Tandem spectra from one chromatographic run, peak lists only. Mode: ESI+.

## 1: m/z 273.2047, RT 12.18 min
161.071 100
143.076 76
241.197 17
129.067 5
111.148 5
229.198 3
215.248 3
228.164 3
255.264 3
227.267 3
230.256 3

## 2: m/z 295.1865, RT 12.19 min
232.899 100
183.073 38
277.347 17
263.289 12
233.935 7
265.120 6
218.783 5
245.309 4
250.986 4
223.106 3
264.182 3
250.313 2
267.202 2
169.177 2

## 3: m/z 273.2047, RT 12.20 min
161.088 100
143.088 71
241.306 15
129.099 6
215.216 3
230.246 3
255.308 3
228.238 3
227.237 2
216.180 2
229.189 2

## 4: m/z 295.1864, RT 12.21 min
232.876 100
183.062 47
263.158 16
277.288 14
251.051 9
265.129 8
233.889 5
252.207 5
267.174 4
218.987 3
235.148 3
238.227 3
237.147 3
222.972 2
253.274 2
264.190 2
261.869 2

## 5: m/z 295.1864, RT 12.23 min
232.897 100
183.024 43
277.200 21
265.131 10
263.265 8
267.208 6
264.221 5
233.899 5
251.028 4
278.047 4
223.136 4
280.219 3
237.141 3
250.309 3
279.179 3
235.190 2
218.908 2
259.255 2
239.245 2

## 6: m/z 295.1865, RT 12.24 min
232.845 100
183.136 41
277.282 20
263.263 18
265.114 9
251.150 7
237.220 5
218.985 5
280.219 5
264.286 4
252.208 4
233.894 4
235.088 3
267.328 3
249.233 3
253.319 3
254.265 2
197.146 2
266.253 2

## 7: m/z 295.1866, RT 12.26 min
232.909 100
183.068 36
277.327 21
263.097 19
265.164 12
251.201 7
233.981 5
250.281 5
264.128 5
237.000 5
267.307 5
249.287 4
280.231 4
252.283 4
218.934 3
238.228 3
279.312 3
223.145 3
266.324 2
235.104 2

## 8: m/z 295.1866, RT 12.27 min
232.858 100
183.054 26
263.120 13
265.222 7
264.326 6
233.858 6
251.039 6
223.068 4
252.164 4
267.156 4
218.879 3
245.211 3
279.305 3
249.183 3
254.248 2
238.223 2
266.265 2

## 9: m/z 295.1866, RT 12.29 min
232.918 100
183.103 27
263.332 8
251.146 6
265.169 6
264.258 5
233.910 5
252.191 4
267.178 3
250.228 3

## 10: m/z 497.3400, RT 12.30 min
478.681 100
479.528 59
185.193 5

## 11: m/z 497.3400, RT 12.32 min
478.672 100
185.123 4

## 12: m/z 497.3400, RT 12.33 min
184.110 100
479.417 71
185.075 8

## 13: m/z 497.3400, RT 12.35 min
184.101 100
479.408 82
185.087 9
480.204 4

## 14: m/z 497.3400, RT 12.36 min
184.124 100
479.397 75
185.102 8
480.085 3

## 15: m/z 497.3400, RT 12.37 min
184.085 100
479.378 76
185.049 8
479.987 4

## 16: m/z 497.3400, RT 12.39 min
479.369 100
185.058 13
480.020 7
258.193 3

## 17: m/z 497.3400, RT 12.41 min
478.672 100
479.421 28
185.103 3

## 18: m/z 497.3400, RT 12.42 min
478.659 100
184.120 33
479.404 27
185.093 3

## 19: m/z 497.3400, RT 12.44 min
478.662 100
479.390 24
185.096 2

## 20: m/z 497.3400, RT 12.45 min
478.376 100
479.310 66
184.060 51
185.043 5

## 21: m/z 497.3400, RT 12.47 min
478.680 100
479.564 49
185.134 3

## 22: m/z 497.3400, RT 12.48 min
478.572 100
184.100 30
479.348 25
185.072 2

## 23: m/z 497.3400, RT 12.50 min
478.658 100
185.114 3

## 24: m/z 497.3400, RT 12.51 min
478.359 100
479.306 63
184.052 49
185.040 5
479.954 2

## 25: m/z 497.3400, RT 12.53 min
478.664 100
185.128 4

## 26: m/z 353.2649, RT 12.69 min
322.984 100
335.286 98
309.302 88
325.125 88
293.041 72
307.215 49
310.326 26
281.292 25
311.342 21
249.223 16
295.341 15
319.854 15
297.287 14
241.293 14
324.295 11
290.329 11
215.081 11
326.046 11
264.777 11
175.143 11
203.106 11
275.046 10
141.117 10
299.294 10
280.175 10
272.222 9
279.323 9
333.296 9
159.146 9
337.352 9
239.279 9
133.074 9
226.239 8
258.314 8
313.328 8
266.264 7

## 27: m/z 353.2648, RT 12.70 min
335.414 100
322.977 94
293.074 92
321.316 78
325.100 49
309.282 48
281.301 44
295.302 31
297.149 27
294.140 25
310.340 23
311.102 17
292.337 15
257.304 14
324.202 14
350.390 12
296.176 11
279.309 11
298.144 10
306.345 9
343.209 8
149.012 8
282.281 8
344.349 7
288.753 7
198.226 7
216.124 7
280.222 7
283.267 7
213.266 6
311.752 6
203.791 6
326.228 5
275.017 5
338.377 5
179.138 5

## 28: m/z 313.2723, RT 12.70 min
257.283 100
239.250 51
95.084 40
109.095 38
123.126 28
281.274 17
97.129 15
137.148 15
221.203 10
151.130 9
165.148 8
111.128 7
103.107 6
187.120 4
173.190 4
117.023 3
285.027 3
139.130 3
269.183 3
179.133 2
270.202 2
159.167 2

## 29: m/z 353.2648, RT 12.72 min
325.083 100
322.991 97
293.102 90
335.365 84
309.272 70
336.278 41
308.347 38
296.956 30
307.347 23
279.019 19
282.854 18
341.097 14
291.077 13
284.226 12
344.362 12
267.070 12
295.224 11
268.151 10
135.076 10
169.133 9
310.112 9
338.381 9
133.107 9
241.179 9
275.238 9
195.146 8
289.116 8
301.287 8
223.794 8
165.177 7
174.172 7
265.292 7
254.009 6
317.249 6
351.369 6
176.128 6

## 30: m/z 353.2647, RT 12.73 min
323.130 100
325.193 78
321.375 52
335.288 49
293.204 48
311.281 46
309.125 38
281.181 25
279.281 23
310.220 23
336.363 21
243.110 21
337.800 20
324.245 18
320.240 18
325.989 16
264.233 16
334.267 15
295.297 14
322.266 14
294.127 12
240.159 12
269.255 11
333.242 10
339.387 9
175.032 9
308.265 9
181.133 9
343.053 7
123.162 7
241.279 7
182.150 7
193.133 7
351.281 7
217.140 7
329.168 7

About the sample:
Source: Homo sapiens
Instrument: LTQ Orbitrap Velos (Thermo Scientific)
Run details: material: maternal plasma
Study: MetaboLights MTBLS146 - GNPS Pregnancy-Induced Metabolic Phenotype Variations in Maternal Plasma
